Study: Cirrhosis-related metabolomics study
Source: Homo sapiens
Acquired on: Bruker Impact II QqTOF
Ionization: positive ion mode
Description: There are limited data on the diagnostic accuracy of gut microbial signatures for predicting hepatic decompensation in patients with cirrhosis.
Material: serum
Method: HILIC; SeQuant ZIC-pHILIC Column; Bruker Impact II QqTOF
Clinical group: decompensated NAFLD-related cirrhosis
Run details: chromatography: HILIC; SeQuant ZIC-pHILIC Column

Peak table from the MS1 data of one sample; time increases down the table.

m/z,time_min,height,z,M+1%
628.389,29.02,4.1e2,-,-
435.260,29.02,8.6e2,-,-
294.959,29.06,8.9e2,-,-
151.101,29.09,4.1e2,-,-
255.239,29.10,6.9e2,-,-
149.028,29.13,6.8e2,-,-
241.011,29.13,6.5e2,-,-
241.222,29.13,3.7e2,-,-
269.256,29.15,7.7e2,-,-
125.076,29.15,6.8e2,-,-
522.957,29.16,7.0e2,-,-
122.101,29.20,6.0e2,-,-
86.100,29.21,4.6e2,-,-
314.278,29.22,4.4e2,-,-
496.348,29.22,4.3e2,-,-
416.222,29.23,5.1e2,-,-
393.248,29.24,6.0e2,-,-
255.240,29.25,7.9e2,-,-
663.465,29.26,7.4e2,-,-
435.260,29.27,6.1e2,-,-
116.075,29.28,6.0e2,-,-
329.219,29.29,6.9e2,-,-
115.116,29.30,7.9e2,-,-
227.205,29.30,5.4e2,-,-
104.075,29.31,6.3e2,-,-
121.127,29.34,8.9e2,-,-
294.959,29.34,8.7e2,-,-
269.254,29.35,7.4e2,-,-
79.079,29.35,8.0e2,-,-
454.301,29.35,4.3e2,-,-
241.223,29.36,5.3e2,-,-
452.286,29.39,4.9e2,-,-
403.100,29.40,5.5e2,-,-
136.066,29.42,5.0e2,-,-
459.259,29.44,5.0e2,-,-
313.152,29.44,1.0e3,-,-
681.496,29.44,1.0e3,-,-
111.059,29.44,5.6e2,-,-
172.139,29.45,5.0e2,-,-
205.092,29.45,4.8e2,-,-
